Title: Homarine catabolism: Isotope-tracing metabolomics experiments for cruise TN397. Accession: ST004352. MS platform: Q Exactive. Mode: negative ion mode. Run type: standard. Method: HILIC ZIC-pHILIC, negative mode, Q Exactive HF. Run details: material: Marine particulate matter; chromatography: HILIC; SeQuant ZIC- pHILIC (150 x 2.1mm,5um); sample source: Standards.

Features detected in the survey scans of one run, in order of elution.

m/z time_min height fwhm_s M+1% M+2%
211.9120 3.39 5.6e4 12 - -
96.0444 3.39 5.3e4 27 - -
112.9845 3.39 5.0e4 15 - -
212.2359 3.39 4.8e4 8 - -
158.0352 3.39 4.1e4 6 - -
82.0481 3.39 3.7e4 12 - -
128.0343 3.40 7.2e4 6 - -
191.0570 3.40 5.1e4 6 - -
200.0573 3.40 4.9e4 4 - -
238.1277 3.42 5.2e4 18 - -
193.0728 3.43 5.8e4 9 - -
227.1047 3.45 5.5e4 10 - -
147.0556 3.45 4.6e4 14 - -
124.0006 3.45 4.4e4 29 - -
80.0242 3.45 4.3e4 15 - -
61.0050 3.46 1.1e5 16 - -
151.0504 3.46 5.7e4 13 - -
239.1131 3.46 4.3e4 7 - -
213.0890 3.48 8.4e4 8 - -
68.0242 3.48 5.7e4 20 - -
210.0783 3.49 8.9e4 59 - -
131.0435 3.49 5.9e4 11 - -
154.0614 3.49 5.5e4 14 - -
134.0545 3.49 3.6e4 8 - -
185.0452 3.51 1.4e5 15 - -
97.0648 3.51 4.9e4 14 - -
115.0026 3.51 3.9e4 15 - -
108.0444 3.52 4.6e4 15 - -
135.9701 3.54 8.3e4 14 - -
336.3277 3.54 5.7e4 35 - -
117.0193 3.55 7.9e4 21 - -
137.0541 3.55 6.4e4 19 - -
189.0890 3.55 5.3e4 12 - -
84.0080 3.57 2.4e5 153 - -
221.1545 3.57 5.7e4 31 - -
80.9157 3.58 3.5e5 59 - -
337.9063 3.58 4.7e4 5 - -
214.0801 3.61 1.0e5 25 - -
110.9747 3.63 6.1e4 8 - -
110.0713 3.64 5.1e4 6 - -
116.0424 3.64 5.0e4 21 - -
196.0625 3.66 7.0e4 53 - -
237.0893 3.66 5.5e4 13 - -
200.0575 3.67 8.0e4 19 - -
147.0304 3.67 8.0e4 57 - -
117.9277 3.69 6.1e4 15 - -
228.0697 3.69 5.8e4 10 - -
110.9569 3.70 9.0e4 7 - -
100.0029 3.70 5.2e4 26 - -
111.0553 3.73 5.0e5 30 - -
94.0400 3.73 1.4e5 40 - -
122.0714 3.73 1.1e5 32 - -
112.0506 3.73 1.0e5 34 - -
152.0821 3.73 7.3e4 20 - -
82.9598 3.73 6.8e4 22 - -
61.0047 3.75 5.9e4 7 - -
94.0036 3.76 9.0e4 23 - -
99.0553 3.76 4.5e4 17 - -
61.0360 3.78 1.4e5 39 - -
146.0715 3.79 3.4e5 24 - -
144.0559 3.79 3.3e5 13 - -
104.0243 3.79 2.1e5 7 - -
160.0621 3.79 2.0e5 33 - -
142.0402 3.79 1.1e5 15 - -
146.0465 3.79 1.0e5 6 - -
143.0354 3.79 9.9e4 13 - -
93.0447 3.79 9.0e4 8 - -
83.0433 3.79 8.8e4 22 - -
121.0590 3.79 8.5e4 12 - -
80.0242 3.79 8.4e4 22 - -
110.0713 3.79 7.8e4 14 - -
203.0934 3.79 7.6e4 41 - -
176.0573 3.79 7.5e4 7 - -
187.0733 3.79 7.0e4 30 - -
228.0888 3.79 6.3e4 33 - -
112.0142 3.79 6.3e4 24 - -
126.0299 3.79 6.1e4 9 - -
108.0323 3.79 5.8e4 6 - -
151.0505 3.79 5.3e4 9 - -
137.0710 3.79 3.9e4 5 - -
61.0174 3.81 4.4e5 6 - -
129.0548 3.81 2.0e5 52 - -
250.0947 3.84 4.2e5 28 - -
134.0589 3.84 8.7e4 23 - -
189.0891 3.84 7.2e4 11 - -
93.0276 3.84 7.1e4 18 - -
91.0389 3.84 6.6e4 46 - -
97.0284 3.84 6.4e4 18 - -
151.0698 3.84 4.2e4 9 - -
226.9337 3.84 4.1e4 7 - -
117.0911 3.85 3.7e4 20 - -
134.8937 3.87 6.6e4 27 - -
135.0434 3.88 9.1e4 23 - -
96.0080 3.90 1.5e5 4 - -
140.0457 3.90 1.1e5 42 - -
117.0195 3.90 9.9e4 18 - -
218.1046 3.90 5.7e4 11 - -
115.0058 3.90 5.4e4 17 - -
164.0459 3.91 9.6e4 17 - -
123.0302 3.91 7.8e4 6 - -
117.0448 3.91 7.0e4 58 - -
243.1000 3.91 6.1e4 20 - -
159.0305 3.91 5.2e4 8 - -
241.0843 3.91 4.9e4 13 - -
187.0981 3.91 4.1e4 8 - -
124.0588 3.91 3.9e4 10 - -
211.9124 3.91 3.8e4 4 - -
147.0555 3.94 5.1e4 5 - -
112.0142 3.96 6.6e4 6 - -
251.0982 3.96 6.5e4 19 - -
146.9651 3.96 6.3e4 23 - -
76.9868 3.97 4.0e5 8 - -
170.0465 3.97 3.9e4 7 - -
69.0082 3.99 2.8e5 4 - -
213.0735 3.99 9.8e4 14 - -
264.1093 3.99 5.8e4 4 - -
61.0011 4.02 5.1e5 10 - -
199.1700 4.02 4.8e4 14 - -
114.9352 4.03 8.4e4 40 - -
157.0115 4.03 5.3e4 19 - -
119.0479 4.03 3.6e4 6 - -
84.0080 4.05 1.7e5 11 - -
221.1546 4.05 7.4e4 22 - -
87.0189 4.05 7.1e4 26 - -
239.1131 4.05 3.9e4 5 - -
99.0189 4.06 2.9e5 90 - -
76.0028 4.06 1.4e5 11 - -
109.0509 4.06 1.3e5 52 - -
146.0464 4.06 6.4e4 5 - -
149.0541 4.06 5.4e4 5 - -
218.1048 4.06 4.5e4 5 - -
112.0393 4.08 7.0e4 60 - -
134.0589 4.09 6.9e4 7 - -
139.0616 4.09 4.1e4 18 - -
84.0444 4.11 1.1e5 64 - -
142.0501 4.11 7.6e4 6 - -
169.0514 4.11 7.3e4 33 - -
137.0711 4.11 5.5e4 10 - -
113.0598 4.11 5.2e4 5 - -
100.9698 4.11 5.2e4 9 - -
176.0459 4.11 3.9e4 5 - -
124.0017 4.12 4.4e4 5 - -
131.0704 4.14 2.0e5 62 - -
61.0271 4.14 1.3e5 42 - -
82.9599 4.14 5.3e4 8 - -
239.1060 4.15 8.9e4 48 - -
121.0590 4.15 8.6e4 20 - -
336.3277 4.15 7.0e4 5 - -
293.1764 4.17 7.2e4 34 - -
80.0243 4.17 6.9e4 14 - -
139.9371 4.17 4.6e4 9 - -
61.0014 4.18 4.0e5 6 - -
95.9750 4.20 6.3e4 44 - -
115.0754 4.22 2.2e5 42 - -
83.0433 4.22 6.2e4 5 - -
199.1701 4.22 5.2e4 5 - -
160.0509 4.26 1.3e5 10 - -
213.0892 4.26 1.2e5 10 - -
214.0805 4.26 1.2e5 34 - -
235.1213 4.26 9.8e4 141 - -
150.0301 4.26 8.0e4 28 - -
155.0356 4.26 7.4e4 34 - -
178.0616 4.26 6.3e4 26 - -
108.0444 4.26 5.7e4 13 - -
218.1046 4.26 5.6e4 7 - -
110.0713 4.26 4.5e4 5 - -
107.0603 4.26 4.1e4 5 - -
90.0087 4.28 3.8e5 13 - -
146.0715 4.28 2.5e5 9 - -
165.0775 4.28 1.4e5 16 - -
204.0887 4.28 1.2e5 15 - -
156.0560 4.28 1.1e5 11 - -
152.0458 4.28 1.1e5 41 - -
146.0544 4.28 8.6e4 29 - -
201.0777 4.28 8.6e4 8 - -
228.0889 4.28 8.4e4 15 - -
196.0626 4.28 8.2e4 20 - -
112.0506 4.28 8.2e4 22 - -
97.0033 4.28 7.7e4 11 - -
176.0573 4.28 7.0e4 11 - -
143.0355 4.28 6.0e4 5 - -
169.0514 4.28 5.9e4 12 - -
158.0353 4.28 5.4e4 9 - -
116.9334 4.28 5.3e4 15 - -
101.0045 4.28 5.3e4 15 - -
149.0542 4.28 5.0e4 5 - -
108.0323 4.28 4.7e4 12 - -
61.0011 4.29 4.7e5 9 - -
74.0317 4.29 2.6e5 34 - -
96.9763 4.29 2.1e5 67 - -
125.0711 4.29 7.7e4 37 - -
189.0889 4.29 6.4e4 5 - -
92.0260 4.29 6.2e4 11 - -
193.0728 4.29 5.4e4 12 - -
108.0192 4.31 3.0e5 24 - -
65.9974 4.31 2.8e5 16 - -
117.0199 4.31 6.5e4 8 - -
93.0276 4.31 6.1e4 7 - -
226.9297 4.31 5.9e4 21 - -
243.1000 4.31 4.9e4 7 - -
